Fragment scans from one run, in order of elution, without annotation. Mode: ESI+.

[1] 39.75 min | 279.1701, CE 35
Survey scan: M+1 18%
mz = [85.960, 120.098, 166.063, 204.860, 233.036, 261.090, 262.198]
ab = [48, 3, 100, 5, 16, 17, 2]

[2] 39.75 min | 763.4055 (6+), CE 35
mz = [673.138, 722.465, 723.419, 730.169, 730.948, 733.148, 733.983, 738.396, 834.373, 844.594, 860.020, 879.603, 957.540, 1918.719, 1936.901, 1941.302, 1942.013, 1991.334]
ab = [3, 2, 2, 7, 2, 100, 6, 2, 6, 3, 3, 48, 2, 2, 4, 2, 13, 2]

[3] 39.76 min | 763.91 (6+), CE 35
mz = [722.603, 727.488, 730.242, 733.227, 734.210, 735.059, 738.181, 834.224, 876.076, 879.641, 1928.913, 1935.683, 1954.535, 1966.667, 1972.245, 1986.892]
ab = [6, 3, 11, 100, 5, 2, 3, 4, 8, 53, 2, 3, 2, 3, 5, 52]

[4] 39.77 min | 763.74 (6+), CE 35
mz = [722.891, 730.273, 733.214, 734.197, 788.699, 834.211, 879.566, 1885.450, 1961.715, 1989.080]
ab = [4, 9, 100, 2, 2, 2, 40, 3, 2, 13]

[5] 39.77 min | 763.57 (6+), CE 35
mz = [722.525, 723.375, 729.881, 730.633, 733.173, 733.995, 834.399, 876.194, 879.690, 1932.140, 1970.347, 1972.953, 1983.304, 1990.979]
ab = [3, 2, 5, 2, 100, 3, 10, 6, 40, 4, 4, 3, 3, 5]

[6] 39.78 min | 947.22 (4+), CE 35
mz = [796.367, 885.398, 886.276, 914.516, 923.918, 924.992, 1007.413, 1085.056, 1088.939, 1091.342, 1114.885, 1148.143, 1148.831, 1174.125, 1181.461, 1213.611, 1852.850, 1889.666, 1918.634, 1932.600, 1934.923, 1952.667, 1955.434, 1961.538, 1964.478, 1968.511, 1996.401, 1999.689]
ab = [2, 4, 3, 4, 3, 3, 2, 3, 7, 4, 3, 100, 6, 2, 4, 46, 14, 5, 3, 6, 6, 5, 3, 3, 7, 2, 2, 5]

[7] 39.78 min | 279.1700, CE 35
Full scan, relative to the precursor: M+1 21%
mz = [85.952, 166.055, 233.142, 251.184, 261.105]
ab = [55, 100, 15, 3, 17]

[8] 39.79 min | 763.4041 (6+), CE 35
mz = [722.774, 727.213, 730.291, 733.226, 834.407, 844.781, 876.323, 879.608, 1938.448, 1945.200, 1972.921]
ab = [3, 2, 9, 100, 5, 2, 3, 35, 6, 7, 10]

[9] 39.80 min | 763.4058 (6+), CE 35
mz = [722.737, 730.256, 733.260, 734.662, 788.766, 834.142, 876.085, 879.682, 1864.478, 1897.295, 1952.144, 1960.243, 1964.938, 1969.167, 1972.194, 1973.893, 1979.279, 1980.738, 1995.680]
ab = [4, 9, 100, 3, 3, 3, 2, 35, 2, 2, 3, 4, 2, 2, 4, 6, 5, 4, 3]

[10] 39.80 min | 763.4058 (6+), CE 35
mz = [722.676, 723.424, 730.201, 733.166, 734.099, 738.264, 876.001, 879.544, 1845.754, 1914.175, 1918.369, 1920.871, 1922.781, 1933.649, 1938.070, 1938.864, 1940.449, 1956.513, 1964.761, 1976.310, 1982.129, 1982.953, 1987.179, 1989.457, 1992.099, 1995.284, 1996.726, 1998.227]
ab = [4, 2, 7, 100, 4, 4, 3, 46, 12, 2, 9, 2, 4, 4, 6, 3, 4, 16, 7, 3, 3, 8, 13, 5, 2, 8, 12, 10]

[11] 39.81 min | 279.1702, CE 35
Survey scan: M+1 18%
mz = [85.992, 166.098, 204.849, 233.216, 250.732, 261.094, 262.253]
ab = [48, 100, 5, 16, 6, 17, 2]

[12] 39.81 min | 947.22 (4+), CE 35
mz = [898.131, 1088.571, 1091.398, 1113.175, 1148.187, 1213.655, 1849.326, 1861.602, 1897.851, 1901.849, 1910.368, 1924.603, 1929.420, 1945.478, 1961.065, 1963.289, 1971.259, 1972.665, 1973.754, 1978.845, 1980.613, 1982.416, 1983.276, 1985.903, 1986.529, 1987.518, 1994.158, 1995.986]
ab = [5, 5, 6, 5, 100, 42, 9, 4, 8, 29, 10, 5, 13, 10, 66, 24, 7, 6, 28, 8, 8, 4, 13, 9, 6, 5, 7, 4]

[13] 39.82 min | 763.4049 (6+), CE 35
mz = [563.855, 730.462, 733.242, 788.711, 834.464, 844.861, 860.249, 876.002, 879.767, 1793.593, 1836.101, 1907.963, 1924.408, 1925.414, 1943.930, 1945.644, 1956.973, 1959.808, 1962.677, 1973.894, 1977.225, 1980.509, 1990.677, 1991.797, 1999.778]
ab = [2, 8, 100, 3, 2, 3, 2, 3, 39, 3, 2, 8, 4, 5, 3, 3, 3, 13, 3, 7, 9, 22, 20, 10, 3]

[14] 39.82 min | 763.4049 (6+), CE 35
mz = [722.988, 726.965, 730.147, 733.171, 733.992, 738.434, 740.309, 752.061, 808.446, 834.262, 844.582, 879.579, 880.525, 1918.170, 1934.303, 1935.079, 1938.660, 1956.679, 1958.160, 1961.679, 1991.592, 1996.747, 1998.361]
ab = [4, 2, 8, 100, 6, 3, 3, 3, 2, 6, 3, 44, 2, 2, 4, 3, 3, 7, 3, 8, 6, 6, 5]

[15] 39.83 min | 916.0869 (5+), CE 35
mz = [834.164, 876.054, 879.620, 880.795, 891.040, 902.218, 952.795, 985.475, 1010.134, 1042.783, 1074.830, 1094.948, 1099.243, 1899.339, 1935.880, 1936.744, 1957.571, 1960.089, 1964.254, 1983.230, 1985.643]
ab = [3, 17, 100, 3, 2, 3, 3, 6, 3, 6, 2, 3, 35, 4, 4, 8, 6, 3, 11, 9, 7]

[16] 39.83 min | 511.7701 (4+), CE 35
mz = [324.017, 474.978, 485.497, 486.557, 488.854, 529.788, 535.045, 538.429, 539.420, 567.866, 591.385, 605.692, 606.355, 664.909, 863.391, 947.404, 948.574, 976.456, 1942.413, 1964.290, 1965.359, 1981.366, 1984.962]
ab = [8, 5, 100, 2, 12, 3, 32, 23, 2, 2, 4, 3, 2, 2, 2, 7, 2, 3, 2, 3, 3, 4, 9]

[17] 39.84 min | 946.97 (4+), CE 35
mz = [853.162, 861.696, 981.259, 1015.896, 1083.687, 1148.168, 1213.531, 1843.428, 1854.492, 1864.949, 1900.122, 1917.995, 1934.259, 1936.711, 1941.336, 1946.679, 1948.088, 1954.444, 1958.596, 1968.881, 1969.777, 1976.621, 1980.476, 1984.298, 1985.475, 1995.215, 1995.827, 1998.108]
ab = [12, 11, 11, 13, 14, 69, 30, 12, 14, 11, 19, 13, 33, 17, 17, 16, 52, 18, 18, 28, 26, 39, 11, 19, 14, 100, 24, 46]

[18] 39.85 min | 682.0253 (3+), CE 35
mz = [436.869, 476.900, 485.560, 486.543, 605.769, 643.958, 664.469, 732.488, 733.524, 745.186, 795.477, 844.756, 846.222, 851.345, 863.520, 872.622, 873.613, 969.586, 970.671, 976.522, 1075.528, 1076.572, 1077.665, 1846.878, 1882.872, 1918.549, 1925.080, 1970.450]
ab = [6, 3, 100, 7, 4, 16, 2, 6, 2, 3, 3, 4, 3, 11, 2, 9, 2, 19, 8, 3, 25, 12, 3, 5, 4, 14, 5, 6]

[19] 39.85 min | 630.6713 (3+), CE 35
mz = [574.227, 860.782]
ab = [100, 49]

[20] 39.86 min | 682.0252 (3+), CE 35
mz = [436.971, 485.458, 644.023, 722.696, 732.491, 745.184, 795.532, 851.275, 872.586, 969.605, 970.717, 976.521, 1075.550, 1076.586, 1828.104, 1892.953, 1942.619, 1947.389, 1948.529, 1956.592, 1967.503, 1974.592, 1977.630, 1983.176, 1991.812, 1995.185, 1997.121, 1998.983]
ab = [4, 100, 19, 4, 7, 4, 5, 6, 7, 21, 9, 7, 29, 8, 6, 7, 16, 6, 4, 8, 15, 4, 15, 23, 6, 3, 8, 6]

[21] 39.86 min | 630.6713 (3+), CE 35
mz = [574.145, 575.029, 597.767, 860.682, 1855.746]
ab = [100, 3, 2, 50, 3]

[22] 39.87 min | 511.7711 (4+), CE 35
mz = [324.015, 474.859, 485.466, 486.435, 488.821, 524.566, 529.839, 535.042, 538.482, 568.130, 591.379, 605.840, 665.067, 863.551, 930.366, 947.458, 948.409, 976.416, 1876.646, 1893.293, 1973.379, 1975.413, 1990.442, 1992.484, 1993.755]
ab = [6, 6, 100, 3, 12, 2, 5, 27, 27, 4, 3, 4, 3, 3, 2, 6, 2, 2, 4, 2, 4, 3, 3, 8, 2]

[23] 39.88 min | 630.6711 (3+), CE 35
mz = [574.241, 860.729]
ab = [100, 47]

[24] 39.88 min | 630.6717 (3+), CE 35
mz = [539.193, 574.154, 575.228, 738.503, 860.616, 1736.623]
ab = [2, 100, 4, 4, 59, 4]

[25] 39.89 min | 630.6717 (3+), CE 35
mz = [574.319, 575.447, 738.792, 860.747, 861.636]
ab = [100, 2, 2, 44, 9]

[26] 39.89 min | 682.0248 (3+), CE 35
mz = [436.833, 437.532, 485.533, 486.512, 617.472, 644.111, 732.557, 733.585, 745.340, 795.661, 844.664, 851.438, 852.463, 872.585, 873.562, 969.607, 970.646, 976.561, 1075.544, 1076.625, 1077.535, 1923.229, 1936.550, 1969.777, 1979.228, 1990.214, 1994.425, 1999.093]
ab = [5, 3, 100, 6, 3, 16, 5, 3, 3, 5, 6, 5, 3, 7, 3, 18, 7, 3, 19, 14, 3, 3, 3, 4, 10, 16, 22, 32]

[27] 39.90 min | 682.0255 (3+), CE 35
mz = [436.999, 474.921, 476.769, 485.496, 486.490, 535.189, 637.908, 644.013, 647.583, 670.769, 732.468, 795.525, 844.808, 851.319, 872.543, 969.600, 970.621, 976.523, 1075.525, 1076.586, 1894.335, 1907.417, 1910.683, 1944.997, 1961.891, 1985.396, 1988.553, 1998.674]
ab = [4, 4, 4, 100, 4, 5, 4, 17, 4, 3, 7, 5, 5, 11, 11, 23, 7, 4, 25, 11, 7, 9, 9, 4, 5, 7, 20, 17]

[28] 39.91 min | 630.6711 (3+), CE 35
mz = [574.122, 738.592, 860.643]
ab = [100, 2, 43]

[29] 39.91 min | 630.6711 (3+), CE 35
mz = [574.223, 575.418, 860.755, 861.701]
ab = [100, 2, 50, 2]

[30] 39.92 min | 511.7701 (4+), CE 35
mz = [324.013, 474.983, 485.506, 486.433, 488.867, 489.578, 529.776, 534.910, 535.634, 538.465, 567.928, 591.327, 605.784, 665.105, 863.565, 930.289, 947.388, 948.464, 976.577, 1954.926, 1974.682, 1979.589, 1985.093]
ab = [8, 5, 100, 3, 12, 3, 4, 26, 8, 26, 3, 3, 4, 4, 2, 3, 7, 2, 3, 5, 6, 2, 4]

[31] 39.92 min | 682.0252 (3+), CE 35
mz = [436.911, 476.600, 485.509, 486.404, 534.853, 643.991, 644.760, 732.458, 733.546, 796.653, 844.904, 846.598, 851.310, 872.561, 873.594, 969.668, 970.705, 976.470, 1075.558, 1076.562, 1898.960, 1952.328, 1953.282, 1973.430, 1981.930, 1985.010, 1986.627, 1989.995]
ab = [5, 3, 100, 7, 3, 14, 3, 7, 4, 3, 5, 3, 7, 7, 4, 17, 10, 6, 23, 12, 4, 3, 5, 6, 5, 18, 3, 6]

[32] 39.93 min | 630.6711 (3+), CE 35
mz = [574.311, 575.365, 860.823, 861.668]
ab = [100, 2, 39, 7]

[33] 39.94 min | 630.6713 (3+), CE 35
mz = [574.318, 738.687, 860.729, 861.633]
ab = [100, 2, 41, 9]

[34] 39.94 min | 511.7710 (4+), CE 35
mz = [324.020, 356.968, 373.364, 475.034, 485.465, 488.807, 529.726, 534.996, 538.372, 567.840, 591.564, 637.619, 665.028, 930.524, 947.409, 948.459, 976.576, 1930.144, 1939.254, 1944.204, 1957.131, 1961.313, 1964.720, 1965.434, 1975.073, 1981.753, 1997.658, 1999.115]
ab = [5, 2, 3, 6, 100, 11, 4, 34, 24, 4, 3, 3, 3, 3, 9, 3, 3, 3, 7, 3, 17, 2, 7, 5, 2, 12, 2, 7]

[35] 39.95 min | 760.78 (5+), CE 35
mz = [724.565, 730.203, 734.955, 741.639, 745.105, 746.007, 749.936, 803.544, 807.461, 831.207, 835.777, 836.791, 854.878, 863.508, 867.907, 896.724, 898.072, 916.822, 918.111, 965.737, 1927.829, 1931.552, 1950.464, 1960.191, 1961.302, 1989.810, 1994.589, 1995.503]
ab = [14, 16, 96, 36, 100, 11, 73, 42, 18, 17, 52, 11, 19, 17, 52, 14, 12, 29, 11, 30, 22, 11, 13, 19, 21, 59, 34, 12]

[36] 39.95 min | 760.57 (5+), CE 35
mz = [727.647, 730.594, 734.771, 735.741, 741.448, 744.919, 749.764, 803.507, 807.279, 831.156, 835.486, 840.321, 867.801, 896.373, 916.728, 918.029, 965.780, 1932.115, 1947.377, 1952.060, 1959.231, 1966.079, 1969.077, 1976.474, 1986.253, 1988.041, 1992.208, 1999.714]
ab = [19, 23, 53, 18, 63, 100, 68, 19, 19, 30, 55, 16, 33, 18, 36, 26, 31, 32, 17, 31, 90, 20, 45, 22, 27, 25, 18, 63]

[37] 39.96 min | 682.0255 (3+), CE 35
mz = [485.501, 499.435, 567.966, 605.786, 637.500, 643.914, 722.544, 732.481, 745.204, 795.688, 844.887, 845.819, 851.291, 863.230, 864.344, 872.528, 873.531, 958.744, 969.681, 970.581, 976.435, 1075.553, 1076.551, 1876.596, 1979.145, 1983.884, 1993.748, 1996.510]
ab = [100, 4, 5, 7, 4, 17, 5, 6, 4, 5, 13, 5, 9, 4, 4, 13, 4, 4, 21, 5, 4, 21, 12, 4, 5, 7, 4, 13]

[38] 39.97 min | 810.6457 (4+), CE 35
mz = [621.297, 728.148, 730.769, 774.086, 778.674, 779.780, 780.824, 782.365, 786.921, 791.407, 793.077, 797.611, 801.910, 841.089, 884.795, 885.906, 922.740, 927.929, 931.339, 964.717, 970.518, 1008.727, 1032.069, 1037.624, 1829.329, 1971.716, 1986.482, 1995.083]
ab = [7, 11, 9, 15, 100, 22, 6, 6, 25, 52, 11, 93, 6, 31, 52, 8, 6, 82, 5, 13, 61, 25, 6, 17, 6, 11, 6, 13]

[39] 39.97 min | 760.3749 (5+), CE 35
mz = [724.706, 730.256, 734.872, 735.965, 741.603, 745.058, 745.751, 746.514, 749.946, 803.534, 807.226, 831.219, 835.995, 867.761, 896.499, 897.672, 916.596, 918.274, 965.855, 1918.825, 1937.264, 1945.324, 1961.761, 1966.401, 1971.725, 1984.416, 1989.784, 1997.988]
ab = [9, 8, 62, 9, 25, 34, 7, 9, 30, 22, 8, 13, 33, 28, 12, 6, 14, 19, 10, 10, 11, 14, 9, 80, 100, 20, 8, 8]

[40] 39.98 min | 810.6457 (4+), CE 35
mz = [728.217, 730.673, 769.028, 774.264, 778.779, 779.617, 787.172, 791.601, 793.263, 797.623, 798.663, 817.529, 841.064, 884.839, 927.717, 928.381, 964.779, 970.525, 1002.869, 1008.907, 1037.952, 1876.675, 1941.412, 1971.757, 1972.407, 1978.701, 1981.319, 1999.632]
ab = [6, 12, 6, 15, 100, 21, 26, 68, 11, 80, 7, 6, 20, 55, 39, 27, 7, 44, 7, 25, 30, 9, 10, 14, 8, 7, 15, 42]

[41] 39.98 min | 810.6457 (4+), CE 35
mz = [553.275, 774.014, 775.017, 778.640, 779.772, 786.751, 791.398, 794.204, 797.581, 841.025, 884.706, 921.884, 927.671, 964.652, 970.342, 1008.736, 1024.677, 1037.699, 1873.438, 1900.396, 1915.451, 1940.617, 1952.760, 1985.041, 1987.107, 1988.723, 1989.570, 1990.281]
ab = [8, 10, 7, 72, 26, 27, 58, 8, 100, 31, 53, 10, 87, 8, 51, 13, 8, 15, 19, 17, 10, 9, 22, 8, 74, 15, 14, 10]

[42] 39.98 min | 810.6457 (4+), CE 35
mz = [728.301, 774.410, 778.832, 779.858, 786.935, 787.607, 791.421, 792.221, 793.322, 797.475, 798.165, 802.001, 841.330, 884.968, 927.726, 928.357, 970.629, 1009.078, 1037.904, 1934.064, 1934.818, 1969.923, 1976.453, 1977.335, 1979.536, 1984.918, 1990.545, 1992.272]
ab = [13, 9, 100, 16, 22, 9, 40, 14, 10, 71, 47, 13, 18, 56, 45, 43, 45, 19, 27, 9, 11, 14, 17, 10, 15, 17, 17, 25]

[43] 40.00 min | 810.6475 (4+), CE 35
mz = [730.644, 774.202, 778.626, 779.687, 786.898, 791.525, 793.122, 797.481, 798.468, 841.164, 884.813, 927.834, 958.278, 964.596, 970.519, 1008.863, 1031.732, 1037.977, 1884.898, 1911.383, 1941.484, 1955.554, 1969.641, 1977.333, 1987.817, 1989.698, 1993.301, 1996.534]
ab = [11, 29, 86, 21, 22, 86, 10, 83, 9, 37, 83, 100, 11, 19, 69, 24, 8, 26, 22, 11, 36, 11, 9, 11, 11, 43, 15, 14]

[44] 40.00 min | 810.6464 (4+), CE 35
mz = [728.331, 730.585, 773.800, 778.803, 779.998, 787.011, 791.587, 792.927, 797.633, 799.089, 801.992, 841.152, 841.914, 884.853, 927.686, 928.302, 964.931, 970.554, 1008.812, 1037.960, 1954.319, 1959.328, 1964.101, 1975.207, 1981.896, 1984.476, 1992.639, 1998.220]
ab = [5, 8, 10, 75, 24, 25, 53, 8, 100, 6, 5, 21, 5, 44, 36, 22, 9, 41, 8, 16, 10, 8, 5, 53, 7, 25, 7, 12]

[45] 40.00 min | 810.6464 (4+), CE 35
mz = [728.492, 730.844, 774.562, 778.888, 780.174, 782.621, 787.400, 791.611, 793.509, 797.712, 801.887, 841.331, 884.749, 885.367, 922.485, 927.429, 928.144, 964.752, 970.834, 1008.978, 1037.594, 1038.393, 1095.512, 1870.684, 1924.206, 1940.771, 1963.547, 1990.473]
ab = [8, 8, 15, 77, 17, 6, 21, 63, 6, 100, 9, 23, 30, 27, 6, 11, 58, 12, 45, 26, 15, 10, 5, 17, 7, 7, 7, 7]

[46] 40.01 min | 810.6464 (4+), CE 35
mz = [730.658, 774.127, 778.576, 779.713, 786.921, 791.328, 793.099, 797.429, 841.016, 884.649, 927.681, 928.524, 958.413, 970.381, 1008.739, 1037.632, 1930.824, 1940.649, 1948.078, 1969.803, 1973.000, 1979.220, 1980.287, 1985.131, 1988.381, 1989.620, 1995.240, 1999.000]
ab = [11, 14, 92, 22, 27, 61, 9, 100, 30, 53, 69, 7, 7, 55, 16, 14, 12, 26, 10, 8, 87, 9, 55, 7, 33, 11, 18, 7]

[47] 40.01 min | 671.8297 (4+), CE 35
mz = [594.769, 617.465, 635.439, 639.804, 647.878, 652.554, 653.318, 654.163, 658.634, 663.089, 699.685, 742.627, 752.208, 785.476, 817.830, 852.700, 891.242, 1875.670, 1911.752, 1914.291, 1917.173, 1952.614, 1970.176, 1976.131, 1984.631, 1989.360, 1990.677, 1997.727]
ab = [6, 6, 5, 38, 7, 41, 6, 5, 29, 100, 15, 15, 5, 13, 10, 17, 5, 5, 4, 6, 8, 12, 6, 5, 5, 5, 18, 20]

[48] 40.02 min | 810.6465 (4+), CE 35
mz = [723.671, 730.797, 774.038, 778.717, 779.732, 786.943, 791.420, 793.267, 797.513, 841.100, 884.841, 927.811, 931.297, 965.103, 970.526, 1008.872, 1037.667, 1095.389, 1883.551, 1914.639, 1932.429, 1938.517, 1946.246, 1957.911, 1981.985, 1986.568, 1991.197, 1999.300]
ab = [8, 11, 31, 97, 21, 26, 79, 10, 100, 23, 56, 81, 6, 7, 63, 24, 14, 7, 10, 7, 6, 8, 15, 97, 9, 17, 8, 7]

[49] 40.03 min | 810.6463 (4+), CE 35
mz = [728.115, 730.616, 774.283, 778.790, 779.647, 780.428, 786.986, 791.479, 792.212, 793.100, 797.076, 797.697, 801.794, 841.120, 884.920, 927.973, 964.706, 970.653, 1008.806, 1037.855, 1856.172, 1912.127, 1923.020, 1951.890, 1959.440, 1985.776, 1986.630, 1990.985]
ab = [6, 8, 21, 100, 22, 7, 25, 48, 8, 6, 6, 84, 10, 30, 41, 70, 11, 49, 7, 11, 7, 8, 71, 11, 9, 8, 18, 8]

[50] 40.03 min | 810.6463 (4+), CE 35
mz = [728.215, 774.271, 778.953, 780.257, 787.173, 791.613, 792.888, 797.699, 801.996, 841.212, 884.768, 885.494, 927.730, 928.337, 964.853, 970.671, 1008.962, 1009.604, 1037.878, 1912.381, 1955.968, 1962.743, 1966.977, 1967.937, 1973.877, 1978.700, 1997.094, 1999.023]
ab = [9, 11, 81, 12, 26, 54, 8, 75, 6, 17, 31, 15, 39, 15, 5, 33, 12, 6, 14, 6, 5, 11, 26, 100, 9, 18, 18, 15]

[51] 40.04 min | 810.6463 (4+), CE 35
mz = [723.533, 728.049, 730.724, 774.151, 778.552, 779.802, 786.879, 791.464, 793.098, 797.403, 841.041, 884.703, 927.678, 958.397, 964.742, 970.396, 1008.644, 1031.991, 1037.805, 1904.881, 1918.435, 1928.616, 1952.172, 1954.672, 1964.295, 1984.176, 1984.829, 1989.743]
ab = [5, 6, 5, 23, 65, 23, 27, 45, 7, 62, 18, 51, 44, 6, 7, 37, 16, 5, 11, 5, 9, 6, 13, 23, 6, 13, 100, 5]

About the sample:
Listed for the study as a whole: food metagenome, blank sample
Acquired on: LTQ-FT (Thermo Fisher Scientific)
Sample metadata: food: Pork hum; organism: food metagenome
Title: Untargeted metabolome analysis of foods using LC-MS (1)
